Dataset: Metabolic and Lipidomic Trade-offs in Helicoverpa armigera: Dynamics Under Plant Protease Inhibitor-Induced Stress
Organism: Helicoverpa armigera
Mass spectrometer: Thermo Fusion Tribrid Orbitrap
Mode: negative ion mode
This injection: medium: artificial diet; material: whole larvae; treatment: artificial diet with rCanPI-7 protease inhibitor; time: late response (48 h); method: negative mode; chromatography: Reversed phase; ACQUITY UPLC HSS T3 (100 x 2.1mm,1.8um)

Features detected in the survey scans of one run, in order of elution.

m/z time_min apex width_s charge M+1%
1015.4840 8.51 3.1e4 82 1 33
461.1446 8.51 3.0e4 9 - -
746.4994 8.51 2.7e4 14 - -
381.1954 8.51 2.5e4 11 - -
875.5116 8.51 2.2e4 16 1 42
603.4402 8.51 2.2e4 11 - -
470.1980 8.51 2.1e4 11 - -
400.9095 8.51 2.1e4 101 - -
683.4665 8.51 2.1e4 14 1 60
460.1456 8.51 2.1e4 7 - -
630.4595 8.51 2.1e4 7 - -
775.5142 8.51 2.0e4 7 - -
458.1452 8.51 2.0e4 9 - -
329.2699 8.51 2.0e4 16 - -
459.1431 8.51 1.9e4 11 - -
1083.4716 8.51 1.7e4 87 - -
486.8186 8.51 1.5e4 50 - -
943.5000 8.51 1.5e4 11 - -
457.1442 8.51 1.3e4 7 - -
439.8887 8.51 1.2e4 106 - -
715.5048 8.51 1.0e4 27 - -
390.9016 8.51 1.0e4 48 - -
926.5209 8.54 7.5e4 104 - -
747.5160 8.54 7.4e4 13 1 44
1149.4506 8.54 5.3e4 82 - -
712.5015 8.54 5.0e4 16 1 41
399.1847 8.54 4.9e4 16 1 24
815.5032 8.54 4.2e4 16 1 53
265.1481 8.54 3.0e4 18 - -
883.4905 8.54 3.0e4 11 1 41
645.4859 8.54 2.4e4 21 1 39
473.2831 8.54 2.4e4 23 1 38
697.5173 8.54 2.4e4 21 - -
564.4043 8.54 2.3e4 9 - -
377.0859 8.54 1.8e4 66 - -
325.1845 8.54 1.7e4 36 - -
951.4786 8.54 1.5e4 25 - -
421.3094 8.54 1.4e4 7 - -
554.8059 8.54 1.3e4 43 - -
318.9474 8.54 1.2e4 14 - -
322.9139 8.54 1.1e4 60 - -
329.1527 8.54 1.1e4 13 - -
834.5516 8.57 2.8e4 16 1 49
447.3484 8.57 2.7e4 9 - -
409.2055 8.57 1.7e4 14 - -
462.0787 8.57 1.5e4 11 - -
1151.4602 8.57 1.4e4 39 - -
879.5042 8.60 2.5e4 18 1 51
443.2295 8.60 1.6e4 16 - -
483.2181 8.60 1.1e4 11 - -
841.5185 8.63 7.7e4 30 1 43
1000.6162 8.63 5.9e4 13 1 67
909.5061 8.63 4.7e4 32 1 56
977.4930 8.63 3.6e4 18 1 61
1055.6147 8.63 3.2e4 11 1 74
983.5875 8.63 3.1e4 13 1 66
1039.6295 8.63 2.8e4 11 1 75
1019.5642 8.63 2.3e4 11 - -
1045.4806 8.63 2.1e4 30 - -
309.2802 8.63 1.9e4 13 - -
729.4922 8.63 1.7e4 23 - -
928.5546 8.63 1.4e4 14 1 50
951.6343 8.63 1.4e4 9 - -
359.1535 8.63 1.3e4 14 - -
1087.5520 8.63 1.0e4 9 - -
1097.5807 8.66 6.3e4 11 1 62
961.5474 8.66 2.7e4 13 - -
506.2435 8.66 2.4e4 14 - -
763.5007 8.66 2.3e4 30 1 43
1199.8723 8.66 1.7e4 11 - -
831.4892 8.66 1.7e4 16 - -
948.5061 8.66 1.7e4 38 - -
736.5204 8.66 1.3e4 29 - -
588.1710 8.66 1.2e4 16 - -
951.5203 8.66 1.2e4 9 - -
860.5671 8.69 9.2e4 18 1 49
756.5199 8.69 8.8e4 21 - -
816.5409 8.69 4.4e4 20 1 43
730.5043 8.69 3.5e4 21 1 57
657.4864 8.69 2.7e4 18 1 48
1043.5128 8.69 2.3e4 11 1 58
701.4734 8.69 2.0e4 14 1 43
704.4426 8.69 1.1e4 14 - -
855.5040 8.72 8.0e4 16 1 45
1075.5830 8.72 7.6e4 14 1 68
818.5568 8.72 5.2e4 21 1 49
769.4606 8.72 1.4e4 13 - -
603.4523 8.72 1.1e4 14 - -
533.2798 8.72 1.1e4 9 - -
691.5042 8.75 4.8e4 16 1 34
980.5465 8.75 2.1e4 18 1 48
863.4637 8.75 1.4e4 16 1 73
810.4920 8.75 1.3e4 23 - -
611.4297 8.75 1.3e4 36 - -
1048.5334 8.75 1.2e4 23 - -
439.3223 8.75 1.2e4 13 - -
728.4889 8.78 3.9e4 23 - -
912.5597 8.78 3.4e4 18 1 33
727.4890 8.78 2.8e4 16 - -
725.8768 8.78 1.2e4 21 - -
693.4955 8.81 5.9e4 16 1 41
623.3243 8.81 3.6e4 14 1 42
910.5437 8.81 3.1e4 20 1 57
607.4223 8.81 2.8e4 16 - -
978.5315 8.81 2.2e4 21 1 55
555.3113 8.81 1.9e4 16 - -
795.4767 8.81 1.8e4 18 1 65
691.3115 8.81 1.5e4 9 - -
713.2934 8.81 1.3e4 14 - -
1046.5189 8.81 1.1e4 20 1 62
623.4172 8.84 8.9e4 14 1 41
613.3881 8.84 1.8e4 13 - -
751.4887 8.84 1.7e4 14 - -
931.4516 8.84 1.1e4 7 - -
807.4730 8.87 1.6e4 14 1 55
310.2106 8.87 1.6e4 296 - -
726.5040 8.87 1.0e4 11 - -
539.3417 8.90 9.2e4 20 1 31
707.3994 8.90 8.6e4 14 1 43
738.5087 8.90 6.5e4 24 1 44
597.3803 8.90 4.2e4 11 - -
708.5518 8.90 1.7e4 29 - -
619.4223 8.90 1.6e4 18 - -
753.3896 8.90 1.5e4 13 - -
741.5201 8.90 1.5e4 30 - -
1113.4676 8.90 1.3e4 16 - -
445.3326 8.90 1.1e4 16 - -
661.3942 8.90 1.1e4 11 - -
870.5301 8.90 1.0e4 13 - -
479.3569 8.90 1.0e4 11 - -
782.4774 8.93 4.6e4 14 1 57
656.4023 8.93 3.5e4 16 1 40
569.4801 8.93 2.8e4 38 1 53
899.4769 8.93 1.3e4 27 - -
819.4764 8.93 1.2e4 9 - -
957.4664 8.96 6.1e4 14 1 55
1025.4540 8.96 4.8e4 16 1 64
1093.4413 8.96 3.7e4 16 - -
721.4939 8.96 3.2e4 14 - -
1161.4287 8.96 2.9e4 16 1 46
811.4631 8.96 2.8e4 14 1 51
1015.4257 8.96 1.6e4 13 1 43
889.4792 8.99 1.1e5 14 1 49
1151.7044 8.99 5.6e4 11 1 74
767.4877 8.99 4.1e4 16 1 50
743.4752 8.99 3.0e4 14 1 54
711.5059 8.99 1.8e4 20 - -
963.5842 8.99 1.5e4 13 1 78
780.4829 8.99 1.2e4 29 - -
685.5514 8.99 1.1e4 9 - -
1083.4130 8.99 1.1e4 13 - -
879.4506 9.02 2.3e4 16 1 56
341.3062 9.02 2.0e4 18 - -
947.4378 9.02 1.8e4 16 1 53
505.3327 9.02 1.7e4 13 - -
581.3525 9.02 1.4e4 29 - -
703.5046 9.02 1.3e4 13 - -
495.4059 9.02 1.3e4 14 - -
1187.6818 9.02 1.2e4 9 1 77
723.4895 9.02 1.2e4 7 - -
733.5145 9.05 5.4e4 13 1 46
662.4702 9.05 4.4e4 27 - -
569.4687 9.05 2.7e4 26 - -
693.5428 9.05 1.9e4 33 1 52
1094.4447 9.05 1.9e4 22 - -
1149.6891 9.05 1.5e4 24 1 69
687.4860 9.05 1.1e4 7 - -
635.4513 9.08 4.6e4 52 1 43
846.5297 9.08 4.0e4 15 1 49
758.4775 9.08 3.6e4 13 1 37
1181.7150 9.08 2.7e4 11 1 80
395.2440 9.08 2.4e4 13 - -
796.5143 9.08 2.0e4 13 1 49
864.5978 9.08 1.3e4 11 - -
523.0897 9.08 1.2e4 119 - -
1001.4039 9.08 1.1e4 26 - -
512.8785 9.11 3.6e4 62 - -
730.4577 9.11 2.9e4 22 - -
865.4291 9.11 2.6e4 26 1 50
609.4856 9.11 1.6e4 20 - -
520.3777 9.11 1.4e4 13 - -
556.4455 9.14 5.3e4 33 - -
725.5005 9.14 4.2e4 15 1 56
521.4215 9.14 3.7e4 18 1 40
604.8723 9.14 2.7e4 103 - -
703.4386 9.14 2.7e4 29 1 38
629.4553 9.14 2.6e4 18 - -
771.4261 9.14 1.9e4 26 - -
489.4164 9.14 1.6e4 18 - -
609.5217 9.14 1.4e4 11 - -
603.4397 9.14 1.3e4 20 - -
535.4373 9.14 1.2e4 27 - -
725.8767 9.14 1.1e4 36 - -
839.4137 9.14 1.1e4 24 - -
517.3900 9.14 1.1e4 7 - -
249.9639 9.14 1.0e4 90 - -
651.4371 9.14 1.0e4 33 - -
572.4409 9.14 1.0e4 15 - -
523.4371 9.17 7.7e4 26 1 34
627.4039 9.17 7.0e4 15 1 32
646.8570 9.17 6.2e4 63 - -
595.4851 9.17 6.0e4 24 - -
797.4419 9.17 3.5e4 26 1 44
589.9018 9.17 3.0e4 85 - -
782.8319 9.17 2.8e4 56 - -
500.8530 9.17 2.2e4 62 - -
654.4228 9.17 2.1e4 13 1 41
401.9257 9.17 2.1e4 101 - -
432.8654 9.17 2.1e4 65 - -
705.4200 9.17 2.1e4 15 - -
769.5038 9.17 2.0e4 15 - -
636.8283 9.17 2.0e4 62 - -
860.8480 9.17 2.0e4 58 - -
933.4163 9.17 1.9e4 24 1 46
605.8883 9.17 1.4e4 62 - -
364.8778 9.17 1.4e4 60 - -
638.8250 9.17 1.3e4 42 - -
594.8432 9.17 1.3e4 51 - -
545.4217 9.17 1.1e4 40 - -
589.4109 9.17 1.1e4 9 - -
729.4543 9.20 5.5e4 27 - -
635.5014 9.20 5.2e4 29 1 39
589.2977 9.20 4.8e4 18 1 37
617.4210 9.20 4.4e4 13 1 34
802.4649 9.20 4.2e4 13 1 46
791.5301 9.20 3.8e4 11 1 48
870.4523 9.20 2.9e4 13 1 52
938.4394 9.20 2.4e4 13 1 47
1006.4264 9.20 1.5e4 9 - -
434.8625 9.20 1.3e4 62 - -
719.4255 9.20 1.1e4 26 - -
731.3988 9.20 1.0e4 11 - -
855.5036 9.23 5.8e4 22 1 48
647.5012 9.23 4.1e4 20 1 37
792.8607 9.23 3.9e4 67 - -
376.9038 9.23 3.0e4 101 - -
607.3923 9.23 2.8e4 11 1 31
643.4377 9.23 1.6e4 11 - -
502.8499 9.23 1.5e4 65 - -
689.4253 9.23 1.2e4 9 - -
366.8749 9.23 1.2e4 36 - -
1069.3913 9.23 1.2e4 20 - -
706.8125 9.23 1.1e4 45 - -
257.0520 9.23 1.1e4 68 - -
557.4488 9.23 1.0e4 20 - -
928.8357 9.23 1.0e4 49 - -
634.4110 9.23 1.0e4 9 - -
510.8817 9.26 1.1e5 67 - -
409.3114 9.26 8.7e4 24 1 31
306.9192 9.26 7.3e4 103 - -
587.4687 9.26 5.2e4 26 1 38
890.5172 9.26 4.8e4 15 1 53
757.5227 9.26 4.3e4 24 - -
444.8912 9.26 3.4e4 103 - -
521.9140 9.26 3.0e4 103 1 39
673.5169 9.26 2.7e4 22 - -
958.5045 9.26 2.5e4 16 1 46
1026.4913 9.26 2.1e4 15 1 49
537.9008 9.26 1.9e4 63 - -
590.9028 9.26 1.2e4 87 - -
458.8685 9.26 1.0e4 103 - -
578.8692 9.29 9.6e4 63 1 10
374.9067 9.29 8.1e4 103 - -
569.3523 9.29 4.9e4 15 1 40
681.5434 9.29 4.3e4 16 1 45
927.5369 9.29 3.3e4 29 1 48
536.8847 9.29 3.1e4 108 - -
746.4984 9.29 2.6e4 16 - -
469.9132 9.29 2.6e4 71 - -
568.8407 9.29 2.2e4 40 - -
694.4977 9.29 2.0e4 13 - -
672.8598 9.29 1.8e4 69 - -
633.4728 9.29 1.6e4 13 - -
1094.4791 9.29 1.5e4 15 1 52
740.8472 9.29 1.3e4 69 - -
724.8732 9.32 7.0e4 65 - -
881.5193 9.32 6.1e4 18 1 42
899.4907 9.32 3.5e4 18 1 48
1035.4663 9.32 1.6e4 14 - -
704.8156 9.32 1.4e4 45 - -
1103.4540 9.32 1.4e4 14 - -
526.8562 9.32 1.2e4 103 - -
807.4725 9.32 1.2e4 9 - -
517.2666 9.32 1.1e4 9 - -
784.8291 9.32 1.0e4 51 - -
673.8761 9.32 1.0e4 51 - -
671.5116 9.35 1.1e5 13 1 35
741.5531 9.35 5.1e4 16 1 47
661.4826 9.35 2.8e4 15 1 46
697.4541 9.35 2.7e4 11 - -
648.8533 9.35 2.1e4 62 - -
967.4785 9.35 2.0e4 16 - -
785.4886 9.35 1.4e4 15 - -
931.5950 9.35 1.4e4 9 1 73
253.1447 9.35 1.3e4 391 - -
765.4419 9.35 1.2e4 11 - -
674.5202 9.35 1.1e4 13 - -
710.4855 9.35 1.1e4 9 - -
786.8441 9.35 1.0e4 63 - -
442.8943 9.38 1.1e5 104 - -
238.9318 9.38 4.2e4 103 - -
714.5128 9.38 3.6e4 24 3 127
811.5046 9.38 3.3e4 22 1 71
912.5592 9.38 2.3e4 18 1 54
993.4946 9.38 2.2e4 20 1 52
716.8408 9.38 1.5e4 62 - -
715.5170 9.38 1.4e4 13 - -
640.8401 9.38 1.3e4 62 - -
524.4310 9.38 1.2e4 11 - -
818.5565 9.41 3.9e4 23 1 62
707.4664 9.41 2.6e4 13 1 36
617.4670 9.41 2.5e4 18 - -
659.4663 9.41 2.3e4 13 - -
765.5147 9.41 2.0e4 31 - -
1061.4821 9.41 1.8e4 22 1 60
850.8193 9.41 1.7e4 62 - -
333.9382 9.41 1.7e4 104 - -
657.8892 9.41 1.6e4 96 - -
980.5463 9.41 1.4e4 23 1 58
883.4526 9.41 1.4e4 15 - -
345.1045 9.41 1.1e4 108 - -
833.4293 9.41 1.0e4 9 - -
549.2203 9.44 1.1e5 14 1 31
701.5004 9.44 9.6e4 14 1 51
687.4981 9.44 8.4e4 22 1 50
677.5004 9.44 7.2e4 14 1 39
705.5198 9.44 7.0e4 16 1 52
669.4955 9.44 6.7e4 13 1 46
473.3639 9.44 4.1e4 11 1 35
667.4715 9.44 3.6e4 14 1 49
647.4780 9.44 2.4e4 14 - -
693.4511 9.44 1.8e4 13 - -
411.3846 9.44 1.8e4 11 - -
1129.4687 9.44 1.2e4 18 - -
837.3899 9.44 1.1e4 9 - -
781.5478 9.44 1.0e4 18 - -
711.4438 9.47 1.0e5 23 1 37
779.4316 9.47 6.9e4 23 1 42
847.4188 9.47 3.8e4 25 1 47
809.4893 9.47 3.2e4 24 1 51
686.4858 9.47 2.8e4 25 - -
915.4051 9.47 2.4e4 14 1 49
445.3902 9.47 2.2e4 16 - -
983.3930 9.47 1.9e4 23 1 48
633.4273 9.47 1.8e4 23 - -
775.4790 9.47 1.4e4 14 - -
791.4787 9.47 1.4e4 9 - -
1051.3811 9.47 1.4e4 22 - -
769.4021 9.47 1.3e4 20 - -
507.3548 9.47 1.3e4 13 - -
701.4143 9.47 1.2e4 9 - -
388.1180 9.47 1.2e4 60 - -
684.4617 9.50 9.2e4 13 1 42
853.4946 9.50 8.6e4 14 1 37
611.4452 9.50 4.1e4 27 1 46
989.4693 9.50 3.9e4 14 1 38
775.5470 9.50 2.6e4 25 1 60
796.5140 9.50 2.6e4 18 1 53
712.5015 9.50 2.4e4 20 1 38
1057.4571 9.50 2.3e4 14 1 51
752.4493 9.50 1.7e4 18 - -
1125.4439 9.50 1.6e4 13 - -
911.4535 9.50 1.3e4 9 - -
696.4613 9.50 1.3e4 11 - -
777.4175 9.50 1.3e4 56 - -
843.4653 9.50 1.2e4 14 - -
905.3781 9.50 1.2e4 9 - -
838.5242 9.50 1.2e4 20 - -
715.5160 9.50 1.2e4 14 - -
1193.4316 9.50 1.2e4 11 - -
575.4953 9.50 1.1e4 18 - -
979.4400 9.50 1.0e4 9 - -
740.5243 9.53 6.3e4 20 1 48
735.5302 9.53 5.2e4 16 - -
665.4556 9.53 1.5e4 13 - -
707.4911 9.53 1.4e4 13 - -
570.8373 9.53 1.4e4 58 - -
806.4985 9.53 1.4e4 14 - -
843.5333 9.53 1.4e4 27 - -
820.4367 9.53 1.3e4 11 - -
947.3970 9.53 1.1e4 9 - -
687.4806 9.53 1.1e4 22 - -
727.4887 9.53 1.1e4 20 - -
803.5179 9.53 1.0e4 11 - -
1171.6867 9.56 5.2e4 9 1 73
811.4758 9.56 3.7e4 16 1 50
1131.6784 9.56 2.3e4 11 1 81
1015.4374 9.56 1.5e4 11 - -
1117.6991 9.56 1.4e4 7 - -
1149.6884 9.56 1.2e4 7 - -
908.4885 9.56 1.1e4 13 - -
734.5784 9.56 1.0e4 25 - -
782.4987 9.59 1.1e5 22 1 45
701.4281 9.59 9.1e4 9 1 46
772.5139 9.59 8.5e4 22 1 43
977.6004 9.59 3.9e4 11 1 65
837.4917 9.59 3.1e4 16 1 53
715.4151 9.59 2.2e4 18 1 57
659.4788 9.59 2.2e4 18 - -
581.4793 9.59 2.1e4 45 1 46
